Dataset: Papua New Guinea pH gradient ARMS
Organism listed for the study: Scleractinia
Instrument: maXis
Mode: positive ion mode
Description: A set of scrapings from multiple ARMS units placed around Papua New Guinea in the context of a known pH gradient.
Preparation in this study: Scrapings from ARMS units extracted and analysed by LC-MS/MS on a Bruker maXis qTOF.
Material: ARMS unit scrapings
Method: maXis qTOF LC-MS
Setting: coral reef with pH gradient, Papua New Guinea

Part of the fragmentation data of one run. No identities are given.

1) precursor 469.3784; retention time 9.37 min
m/z,Height
109.1003,63.0
129.9871,86.0
158.9726,45.0
197.9763,45.0
200.9533,100.0
226.9425,62.0
246.1896,65.0
393.3062,68.0
398.4182,55.0
401.2796,45.0

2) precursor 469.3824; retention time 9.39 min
m/z,Height
129.9855,32.4
131.9839,16.1
197.9756,14.5
200.9427,19.1
265.9592,12.8
315.1564,14.0
427.3100,12.2
466.5344,12.0
467.3962,11.5
469.3842,100.0

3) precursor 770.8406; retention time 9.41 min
m/z,Height
158.9646,16.8
200.9497,13.4
226.9496,100.0
294.9362,24.9
362.9243,48.6
430.5298,12.5
430.9140,40.7
465.2336,12.5
634.8889,11.0
637.2843,15.5

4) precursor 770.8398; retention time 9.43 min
m/z,Height
158.9615,32.9
226.9482,100.0
294.9304,34.7
362.9252,52.5
389.3362,18.9
430.9139,74.4
498.9064,65.0
566.8897,21.0
634.8634,22.7
636.8602,18.7

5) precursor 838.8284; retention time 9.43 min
m/z,Height
226.9498,72.9
362.8745,12.9
362.9241,47.9
363.9264,17.2
394.2906,13.1
430.9154,100.0
498.9030,30.6
499.9101,19.0
566.8964,12.3
835.6074,14.0

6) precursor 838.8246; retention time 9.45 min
m/z,Height
158.9639,18.9
226.9470,88.2
265.9517,15.8
294.9311,20.8
294.9504,21.0
362.9229,100.0
430.9141,91.7
498.9005,46.3
566.8879,18.0
731.8578,17.0

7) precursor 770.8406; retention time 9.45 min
m/z,Height
158.9659,15.5
226.9483,45.3
362.9233,72.8
362.9575,17.1
430.9091,100.0
498.9012,38.7
566.8792,39.7
634.8642,20.8
637.2870,27.2
702.8617,34.7

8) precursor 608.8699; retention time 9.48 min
m/z,Height
158.9610,15.2
200.9524,100.0
226.9503,33.3
239.9682,13.7
243.9400,11.2
268.9349,11.3
283.2561,10.2
284.9367,14.4
336.9200,10.4
589.4092,11.2

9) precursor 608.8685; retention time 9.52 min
m/z,Height
133.0978,11.6
158.9622,12.5
200.9518,100.0
226.9531,19.2
247.0489,12.0
297.0323,10.0
336.9272,11.6
362.9224,18.3
404.2751,11.1
606.4123,15.1

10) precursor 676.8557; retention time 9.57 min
m/z,Height
151.1492,17.3
200.9507,51.0
226.9508,17.3
336.9283,100.0
337.9271,16.5
404.9142,60.9
430.9152,17.8
472.9071,23.4
540.8873,19.5
609.2496,16.5

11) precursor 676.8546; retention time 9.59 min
m/z,Height
200.9513,99.8
226.9486,43.6
294.9515,15.1
336.9298,100.0
362.9238,24.4
404.9113,17.1
408.8955,13.3
486.3107,14.2
659.9525,13.8
673.5242,13.8

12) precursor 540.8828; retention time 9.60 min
m/z,Height
129.9886,14.9
149.0039,10.6
200.9507,100.0
202.9730,13.7
226.9514,41.9
233.0672,12.0
310.9261,16.9
365.0944,11.6
538.2540,13.3
538.4295,12.8

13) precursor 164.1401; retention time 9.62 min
m/z,Height
106.0660,13.6
114.9643,13.9
120.0803,37.2
121.0882,24.7
122.0897,14.1
134.0956,68.8
135.1043,100.0
136.1099,17.7
149.1185,55.4
164.1414,26.4

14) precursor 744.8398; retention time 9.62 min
m/z,Height
90.9775,19.5
158.9642,42.8
200.9507,100.0
226.9506,55.9
294.9413,21.0
311.9403,24.3
336.9254,52.6
404.9166,39.2
404.9661,19.8
741.5041,31.0

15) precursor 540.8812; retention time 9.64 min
m/z,Height
129.0536,17.8
141.0141,14.5
197.9707,15.4
200.9517,100.0
226.9499,44.4
284.2888,13.6
325.2285,17.5
341.1755,14.2
438.5374,16.6
475.4508,16.3

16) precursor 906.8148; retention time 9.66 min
m/z,Height
158.9696,20.2
226.9484,40.6
294.9421,23.0
297.1727,17.0
362.9261,78.1
430.9151,100.0
463.8961,16.8
498.9013,73.9
702.8636,27.0
793.3225,17.3

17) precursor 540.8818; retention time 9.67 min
m/z,Height
107.9703,8.8
137.1346,8.8
158.9632,12.2
174.9499,8.8
197.9707,9.5
200.9500,100.0
226.9519,10.6
243.9313,9.8
333.2888,8.6
521.5718,8.4

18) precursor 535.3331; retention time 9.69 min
m/z,Height
142.9362,67.1
158.9672,61.5
197.9696,43.4
226.9503,100.0
262.9470,44.1
265.9586,45.5
282.2900,42.7
316.0945,48.3
507.1286,42.7
533.3230,42.7

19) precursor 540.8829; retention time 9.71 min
m/z,Height
129.9909,12.0
158.9670,10.9
200.9506,100.0
202.9518,11.1
226.9476,24.3
242.9376,10.7
243.0293,13.4
316.0439,14.3
357.1987,15.1
482.8639,13.6

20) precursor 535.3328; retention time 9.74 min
m/z,Height
129.9857,7.4
139.0804,7.8
142.9382,35.4
144.9308,8.0
158.9638,14.6
159.1050,9.4
226.9483,46.1
532.6979,7.7
533.4458,9.6
535.3401,100.0

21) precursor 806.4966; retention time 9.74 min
m/z,Height
158.9603,39.6
184.0712,28.8
226.9519,100.0
330.9167,23.2
398.8312,24.8
430.9125,24.8
535.3375,43.6
588.3418,38.0
603.3286,33.6
671.3129,36.0

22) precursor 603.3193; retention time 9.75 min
m/z,Height
142.9324,14.4
158.9615,28.0
164.9184,16.5
226.9504,73.3
230.0620,14.4
265.9603,51.3
465.2085,17.5
535.3394,100.0
536.3477,23.8
537.3427,15.4

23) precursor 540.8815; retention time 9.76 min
m/z,Height
117.0887,9.9
129.9857,9.2
139.0781,8.6
200.9501,100.0
226.9519,20.9
227.9509,14.4
266.9608,9.2
308.8789,9.5
310.9285,13.7
497.3076,9.5

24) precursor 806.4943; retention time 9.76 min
m/z,Height
135.0428,20.8
226.9500,100.0
227.9569,19.1
362.9218,62.1
430.9178,25.5
464.8611,20.1
498.8916,27.9
535.3381,24.2
566.8918,31.2
709.8386,18.8

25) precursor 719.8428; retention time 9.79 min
m/z,Height
158.9657,19.4
200.9521,28.1
221.1215,13.5
226.9499,100.0
243.9378,19.6
310.9282,23.9
430.9149,19.1
651.2886,16.3
652.2923,25.2
653.2889,15.2

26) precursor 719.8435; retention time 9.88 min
m/z,Height
158.9600,24.9
200.9490,28.4
226.9479,100.0
243.9385,29.6
311.9318,30.7
336.9229,30.1
362.9263,24.9
404.9086,26.5
472.9028,31.2
651.2836,22.9

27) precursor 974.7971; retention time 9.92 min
m/z,Height
226.9481,35.1
294.9389,24.6
362.9282,45.5
430.9117,61.7
498.8992,53.9
556.9055,18.3
566.8887,100.0
634.8700,73.6
770.8557,31.3
974.8063,22.6

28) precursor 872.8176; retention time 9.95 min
m/z,Height
158.9639,20.7
226.9494,100.0
362.9247,37.2
364.9208,18.0
394.9145,21.0
430.9221,46.9
462.8649,31.4
498.8888,22.9
566.8967,34.8
608.8730,20.1

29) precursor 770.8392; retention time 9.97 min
m/z,Height
158.9628,7.9
226.9494,100.0
227.9503,14.8
283.2660,6.7
294.9381,14.1
295.9492,6.0
362.9286,41.7
363.9235,5.7
430.9160,27.2
498.8834,9.1

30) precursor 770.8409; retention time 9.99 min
m/z,Height
200.9522,7.0
226.9516,100.0
243.9401,7.4
294.9406,20.2
362.9273,69.1
363.9303,9.3
364.9359,11.5
430.9145,40.8
431.9115,9.7
498.8893,12.9

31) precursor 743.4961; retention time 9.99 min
m/z,Height
158.9595,40.6
200.9517,64.3
226.9515,100.0
265.9635,60.6
336.9252,80.1
362.9197,45.6
404.9196,34.0
430.9179,52.7
472.9019,61.8
741.5680,29.0

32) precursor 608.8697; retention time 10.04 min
m/z,Height
200.9515,53.4
226.9505,42.1
265.9640,27.8
268.9558,16.3
336.9257,100.0
399.2374,16.3
401.9304,22.5
404.9157,44.7
472.9044,40.4
514.8903,14.8

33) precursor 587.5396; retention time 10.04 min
m/z,Height
158.9641,14.0
226.9488,24.5
313.9263,13.6
336.9248,11.5
434.8908,10.9
507.3089,13.2
529.3467,13.0
584.4203,13.2
585.4167,13.8
587.5483,100.0

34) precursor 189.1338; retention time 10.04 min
m/z,Height
107.9561,10.6
134.0973,100.0
135.1031,10.9
136.1229,14.5
145.0798,11.1
148.1135,11.3
149.1181,17.9
150.1233,14.7
159.0929,10.0
174.1103,11.8

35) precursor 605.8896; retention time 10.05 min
m/z,Height
129.9893,24.0
200.9509,100.0
242.0664,15.6
243.9415,24.8
265.9632,23.5
336.9261,17.9
404.9194,20.3
444.8206,13.5
445.2867,16.6
557.5012,14.8

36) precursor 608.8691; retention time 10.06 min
m/z,Height
158.9676,27.2
200.9489,84.0
226.9509,40.5
265.9649,20.1
294.9379,16.0
335.0436,17.0
336.9265,100.0
362.9182,22.8
380.9261,17.0
472.8991,34.7

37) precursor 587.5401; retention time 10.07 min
m/z,Height
200.9471,70.5
226.9555,100.0
258.1581,53.3
315.9170,53.3
336.9479,45.9
341.2505,51.7
393.9550,49.2
462.8824,45.9
522.3012,57.4
550.8585,59.0

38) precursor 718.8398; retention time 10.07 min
m/z,Height
90.9739,21.2
123.1213,20.6
226.9506,100.0
227.9535,21.6
243.9349,33.3
336.9284,36.9
378.9184,36.6
379.9211,22.5
649.3002,22.2
651.2905,25.8

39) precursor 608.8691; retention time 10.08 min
m/z,Height
200.9508,45.2
226.9490,20.5
336.9263,100.0
375.3172,10.4
404.9145,44.0
405.9121,12.4
428.9670,10.2
456.8418,10.4
471.4236,9.7
569.4191,9.7

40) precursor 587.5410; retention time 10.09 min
m/z,Height
200.9681,7.6
226.9503,32.3
265.9537,7.6
330.9821,8.2
336.9315,8.6
362.9257,8.5
430.9103,12.0
439.8889,8.6
519.2668,9.7
587.5487,100.0

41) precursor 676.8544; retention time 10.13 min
m/z,Height
200.9522,21.3
220.1016,21.3
226.9506,53.0
265.9666,25.7
266.9651,32.7
336.9239,90.1
337.9317,18.4
362.9214,27.3
404.9131,100.0
472.9045,37.8

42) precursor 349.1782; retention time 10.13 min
m/z,Height
280.0427,8.7
292.1370,8.4
295.3467,10.2
301.1622,10.2
319.1870,10.2
346.9637,7.6
347.1639,13.8
347.1898,7.6
349.1826,100.0

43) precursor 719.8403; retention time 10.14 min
m/z,Height
158.9632,35.6
200.9526,28.5
226.9521,100.0
242.9190,34.1
243.9410,35.9
265.9589,32.5
294.9318,26.9
336.9301,31.0
472.9112,21.7
651.2980,34.7

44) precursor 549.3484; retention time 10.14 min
m/z,Height
142.9386,100.0
158.9608,71.1
172.8762,35.1
226.9493,71.9
265.9624,43.0
270.2842,35.9
342.0396,39.1
394.8977,37.5
420.8925,43.7
504.2590,40.6

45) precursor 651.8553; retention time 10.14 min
m/z,Height
129.9843,26.3
158.9647,37.1
164.9174,18.9
165.1202,20.6
226.9491,100.0
243.9388,41.1
378.9172,22.9
528.8596,17.4
531.3418,25.1
583.8362,19.7

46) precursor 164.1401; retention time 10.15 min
m/z,Height
105.0760,8.3
120.0805,28.3
121.0876,15.7
132.0846,10.2
134.0967,60.9
135.1032,100.0
148.1105,15.3
149.0759,8.6
149.1157,14.0
164.1431,13.3

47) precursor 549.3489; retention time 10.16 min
m/z,Height
142.9405,100.0
158.9708,81.8
164.9232,48.1
218.9308,47.1
223.0847,47.1
226.9440,51.0
265.9757,50.0
338.9508,52.9
362.9430,49.0
481.2911,49.0

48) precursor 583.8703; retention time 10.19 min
m/z,Height
158.9615,64.7
175.9533,40.4
201.9518,33.7
226.9481,100.0
228.9544,31.6
243.9380,65.3
280.1948,28.5
336.9395,44.6
396.2935,32.1
582.3518,28.0

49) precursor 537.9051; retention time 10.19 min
m/z,Height
129.9856,24.0
158.9647,26.5
200.9491,100.0
226.9501,16.6
231.0581,14.8
243.9487,15.6
265.0799,16.1
266.9691,14.3
312.9233,15.6
444.9726,16.1

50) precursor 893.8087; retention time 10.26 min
m/z,Height
158.9650,20.7
226.9507,100.0
294.9450,28.8
310.9013,21.7
362.9271,56.2
430.9225,27.1
553.4030,22.1
624.8467,27.1
692.8572,26.4
744.8604,25.8

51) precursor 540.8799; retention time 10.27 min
m/z,Height
129.9854,9.2
135.0043,8.3
158.9617,13.6
197.9754,15.9
199.9736,9.0
200.9523,100.0
226.9461,14.3
294.9529,9.0
331.2594,9.3
497.3597,8.9

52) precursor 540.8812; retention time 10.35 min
m/z,Height
158.9649,46.9
163.0291,11.5
175.1200,15.0
200.9500,100.0
226.9511,21.6
230.9219,10.5
243.9376,10.5
313.1451,11.3
378.9025,11.7
479.2658,13.0

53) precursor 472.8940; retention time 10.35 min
m/z,Height
158.9601,11.5
200.9501,100.0
201.9489,10.1
226.9438,25.2
239.9545,9.6
269.0836,12.7
335.1862,11.5
406.1236,13.7
440.3330,10.6
457.3242,12.0

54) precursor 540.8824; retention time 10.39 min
m/z,Height
158.9622,15.0
200.9519,100.0
226.9474,54.2
265.9625,23.8
286.3121,14.6
336.9253,65.0
367.1071,12.6
404.9117,33.0
497.3602,14.6
538.5978,14.6

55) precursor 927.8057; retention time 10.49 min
m/z,Height
150.1230,15.7
226.9519,100.0
362.9211,20.4
363.9227,17.9
498.9024,15.4
566.8842,20.4
600.8478,17.9
605.8919,17.6
634.8547,17.3
923.6486,16.7

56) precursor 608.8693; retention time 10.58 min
m/z,Height
158.9644,18.2
200.9496,73.3
226.9565,47.0
227.9522,26.3
265.9592,46.4
336.9259,100.0
403.9347,19.8
404.9168,35.4
472.9128,24.1
539.3439,26.3

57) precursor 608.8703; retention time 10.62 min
m/z,Height
158.9617,11.4
200.9508,100.0
200.9890,11.6
226.9511,28.7
242.9297,12.8
265.9591,18.0
268.9515,11.1
551.3362,12.2
571.2663,10.7
606.4108,10.9

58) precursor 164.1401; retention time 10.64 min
m/z,Height
107.0695,15.2
120.0802,43.6
130.0753,12.3
132.0781,18.7
134.0953,60.3
135.1040,100.0
136.1060,26.1
148.1107,13.5
149.1191,35.4
164.1419,13.5

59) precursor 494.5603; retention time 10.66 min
m/z,Height
113.1321,10.9
158.9613,9.9
200.9473,11.1
209.0768,10.5
224.9381,11.1
254.2803,9.6
262.8567,10.1
351.2368,9.6
460.3066,11.3
494.5626,100.0

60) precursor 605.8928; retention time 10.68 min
m/z,Height
96.9360,19.1
129.9888,27.5
158.9633,48.9
200.9526,100.0
226.9527,76.1
265.9629,67.0
297.1022,23.3
318.9471,19.1
340.9346,18.4
363.1844,25.9

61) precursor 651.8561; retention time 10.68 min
m/z,Height
129.9839,13.2
174.9415,16.9
200.9509,15.1
226.9535,100.0
243.9396,33.3
265.9586,18.9
310.9208,13.2
362.9247,21.0
364.9312,14.8
430.9168,15.5

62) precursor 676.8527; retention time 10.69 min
m/z,Height
158.9654,31.1
200.9528,44.8
226.9543,50.9
265.9653,29.6
336.9312,96.0
362.9296,30.0
378.9122,23.8
404.9194,100.0
435.0625,23.8
472.9034,44.0

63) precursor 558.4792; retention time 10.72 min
m/z,Height
133.9876,19.1
135.0039,13.8
158.9641,31.2
216.9229,13.1
217.1165,23.1
218.9221,13.6
226.9504,33.9
363.3472,15.8
366.9068,13.1
558.4851,100.0

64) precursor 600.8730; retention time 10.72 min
m/z,Height
158.9650,19.0
200.9505,14.1
226.9505,100.0
227.9545,21.8
362.9294,31.3
420.8864,17.3
430.9171,53.1
431.9179,14.9
498.9087,17.9
598.4571,13.4

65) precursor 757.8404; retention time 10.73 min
m/z,Height
158.9612,33.2
226.9509,100.0
265.9647,24.2
281.9490,18.4
363.9355,16.9
430.9086,39.0
469.9218,17.8
472.8912,23.9
556.8560,19.6
755.4384,25.1

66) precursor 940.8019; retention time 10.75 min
m/z,Height
129.9893,19.7
226.9512,100.0
242.9219,17.5
336.9180,17.8
362.9200,22.8
430.9127,24.7
566.8992,29.4
634.8708,20.0
770.8506,21.3
875.7197,21.3

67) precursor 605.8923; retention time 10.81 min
m/z,Height
129.9875,18.7
197.9757,25.9
200.9525,100.0
226.9522,71.2
265.9605,42.1
294.9407,21.3
362.9312,22.7
377.1475,21.6
539.3386,20.5
604.3810,19.7

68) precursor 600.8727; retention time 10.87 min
m/z,Height
158.9635,53.8
161.1300,20.7
226.9513,100.0
243.9404,20.7
326.9014,19.7
362.9265,76.2
364.9225,20.3
430.9171,69.3
492.9286,19.7
498.8933,32.4

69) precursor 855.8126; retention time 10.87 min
m/z,Height
158.9606,23.3
200.9559,20.5
226.9515,100.0
265.9667,25.0
294.9395,33.0
362.9303,22.6
430.9131,29.5
446.8909,23.3
447.9051,30.9
514.9215,31.6

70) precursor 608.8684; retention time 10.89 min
m/z,Height
129.9879,19.7
144.9454,18.8
197.9736,19.4
200.9517,97.1
226.9481,100.0
242.9187,18.8
243.9435,18.6
265.9646,20.9
267.0659,18.6
430.9081,24.6

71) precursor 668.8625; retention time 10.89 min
m/z,Height
158.9630,33.0
226.9505,100.0
294.9421,27.0
297.0909,23.6
362.9286,43.9
405.9098,18.5
430.9138,64.3
485.0945,19.1
566.8968,52.7
602.5050,18.5

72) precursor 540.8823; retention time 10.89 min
m/z,Height
129.9870,29.9
162.9438,12.1
197.9697,16.8
200.9513,100.0
200.9841,11.5
227.9493,22.3
250.8834,10.6
265.9537,12.1
378.9234,12.9
539.3369,13.7

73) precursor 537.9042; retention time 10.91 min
m/z,Height
129.9863,25.7
151.1268,14.7
158.9663,23.3
159.0373,12.0
200.9516,100.0
217.9312,11.8
226.9524,25.9
243.9524,14.5
265.9595,32.9
298.9252,12.5

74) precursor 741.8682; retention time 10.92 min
m/z,Height
156.9410,12.5
158.9645,27.0
200.9517,13.7
226.9506,100.0
265.9641,27.1
294.9378,19.3
333.9489,12.3
336.9258,29.3
362.9326,22.7
404.9095,31.4

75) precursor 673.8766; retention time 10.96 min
m/z,Height
149.0230,16.4
158.9631,31.8
200.9506,44.8
226.9518,100.0
265.9615,66.3
287.0676,17.2
336.9252,25.7
362.9282,32.3
401.9375,18.0
404.9271,15.9

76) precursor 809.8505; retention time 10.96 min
m/z,Height
150.1257,14.2
226.9516,100.0
265.9639,32.5
294.9422,14.0
336.9231,22.7
362.9296,18.3
401.9419,18.6
404.9173,26.3
470.9445,14.2
472.9063,21.4

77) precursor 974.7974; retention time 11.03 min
m/z,Height
226.9467,100.0
362.9246,26.6
430.9091,41.8
498.8987,19.5
566.8830,19.5
634.8770,23.0
702.8577,51.1
703.8571,24.5
770.8436,25.7
838.8299,57.0

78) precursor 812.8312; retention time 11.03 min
m/z,Height
90.9787,26.8
150.1240,48.1
158.9642,40.0
226.9487,83.4
362.9274,51.5
430.9094,42.0
472.9052,100.0
537.9243,30.5
540.8849,28.1
608.8716,41.7

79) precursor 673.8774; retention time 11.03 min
m/z,Height
129.9859,23.6
158.9614,29.4
200.9503,100.0
200.9825,21.4
226.9505,52.1
231.0487,18.5
265.9610,30.3
268.9625,18.2
336.9286,47.0
393.2875,20.1

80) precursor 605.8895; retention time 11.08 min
m/z,Height
129.9910,21.1
158.9592,47.1
197.9739,25.7
200.9509,100.0
226.9509,38.0
242.9251,14.7
265.9640,32.8
304.9744,15.7
383.1818,18.9
431.1759,14.2

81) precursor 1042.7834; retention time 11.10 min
m/z,Height
226.9485,84.6
363.9317,35.7
430.9096,100.0
498.9114,36.7
566.8907,92.8
634.8734,54.5
635.8881,21.9
702.8657,55.5
767.8027,22.3
770.8549,42.9

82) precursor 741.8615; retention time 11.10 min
m/z,Height
158.9626,33.7
178.1657,21.8
200.9496,52.1
226.9496,100.0
226.9907,22.8
265.9636,88.8
336.9266,66.0
401.9379,22.4
404.9196,46.9
472.9167,25.2

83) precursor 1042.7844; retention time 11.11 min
m/z,Height
158.9606,28.5
226.9498,65.7
362.9289,37.2
430.9201,100.0
498.9011,47.7
566.8845,53.7
634.8813,41.0
702.8693,47.7
770.8566,46.0
838.8502,34.8

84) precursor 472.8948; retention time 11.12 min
m/z,Height
158.9648,40.7
200.9506,100.0
201.9528,18.2
226.9489,28.8
239.9651,17.5
265.9634,31.9
309.2043,18.5
364.8041,19.5
470.4603,19.5
471.3413,18.2

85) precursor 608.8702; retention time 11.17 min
m/z,Height
132.9798,10.2
158.9662,15.9
197.9720,9.6
200.9503,100.0
221.9762,9.2
226.9476,18.2
265.9607,13.1
336.9230,12.0
378.9039,19.9
404.8084,9.6

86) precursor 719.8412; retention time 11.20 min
m/z,Height
158.9602,36.8
226.9487,100.0
265.9519,26.0
310.9332,16.6
359.2919,15.5
378.9205,15.8
393.2976,15.2
422.8983,19.1
430.8862,15.2
676.8891,15.5

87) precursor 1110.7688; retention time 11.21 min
m/z,Height
226.9497,69.9
362.9192,47.7
430.9114,40.6
498.8958,50.4
566.8948,71.5
634.8853,64.5
702.8686,100.0
703.8801,42.2
770.8518,89.8
838.8311,37.5

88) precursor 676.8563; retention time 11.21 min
m/z,Height
158.9632,28.5
200.9516,44.3
226.9502,53.4
242.9260,44.3
265.9644,59.1
270.9764,18.1
336.9272,100.0
404.9128,31.2
472.9057,67.8
514.8922,17.8

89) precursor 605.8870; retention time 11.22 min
m/z,Height
120.9834,15.2
129.9850,31.1
175.0415,14.2
197.9776,20.8
200.9510,100.0
226.9503,29.2
265.9589,84.6
294.9326,19.7
475.3409,15.4
563.4492,16.3

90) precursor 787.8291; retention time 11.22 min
m/z,Height
226.9525,100.0
227.9481,17.7
242.9146,17.7
243.9379,28.2
362.9231,39.2
446.8906,24.3
456.2791,15.1
470.9426,15.7
472.8795,16.5
785.4974,16.5

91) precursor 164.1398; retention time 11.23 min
m/z,Height
103.0502,9.8
120.0807,15.6
120.0988,8.3
121.0922,11.2
122.0928,9.5
134.0963,100.0
135.1037,91.4
136.1047,21.7
149.1193,38.9
164.1409,43.5

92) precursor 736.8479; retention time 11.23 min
m/z,Height
226.9514,100.0
227.9568,31.9
294.9332,41.0
362.9248,63.2
430.9195,39.6
465.2232,22.6
498.9008,34.4
499.9028,43.1
566.8874,27.4
634.8793,56.9

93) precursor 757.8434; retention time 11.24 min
m/z,Height
134.9998,19.7
226.9527,100.0
265.9656,29.1
311.0758,26.0
336.9191,22.4
352.9011,26.4
362.9231,24.5
420.8867,43.9
430.9141,30.3
566.8874,27.6

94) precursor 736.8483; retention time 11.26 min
m/z,Height
158.9640,31.9
226.9499,100.0
294.9384,30.2
301.2946,20.9
362.9305,76.1
430.9165,29.7
566.8868,59.6
634.8910,31.9
702.8771,22.8
703.8665,20.6

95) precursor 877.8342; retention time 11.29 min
m/z,Height
217.1076,34.6
226.9500,100.0
336.9300,31.2
362.9310,26.2
404.9124,26.9
430.9090,27.2
469.9236,50.0
472.8932,27.9
608.8671,26.9
875.7181,37.6

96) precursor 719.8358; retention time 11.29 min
m/z,Height
226.9515,100.0
231.0212,23.2
242.9245,31.2
243.9415,49.6
311.9363,31.6
362.9305,64.7
378.9289,25.7
401.9419,25.4
418.2984,23.5
430.9089,27.9

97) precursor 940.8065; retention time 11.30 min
m/z,Height
158.9800,16.3
226.9489,100.0
242.9201,15.5
362.9239,22.4
430.9054,18.3
634.8689,23.3
702.8633,18.6
703.8508,17.2
832.8591,16.3
877.8304,15.0

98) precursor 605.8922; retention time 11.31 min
m/z,Height
158.9631,27.7
174.9319,14.6
197.9790,13.1
200.9512,56.6
226.9512,100.0
242.9315,12.3
265.9633,51.4
361.2596,15.6
593.0016,12.9
603.3939,18.4

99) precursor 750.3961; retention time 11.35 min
m/z,Height
158.9594,10.7
226.9470,10.2
227.9494,5.7
363.9312,5.6
540.8966,6.0
709.3750,100.0
710.3808,50.5
711.3779,39.9
712.3789,16.1
747.8489,8.4

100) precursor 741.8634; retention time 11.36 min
m/z,Height
158.9596,29.0
200.9504,42.4
226.0988,20.1
226.9486,100.0
265.9570,45.7
336.9261,73.7
401.9411,40.5
404.9171,42.4
437.1761,21.7
527.8906,20.7
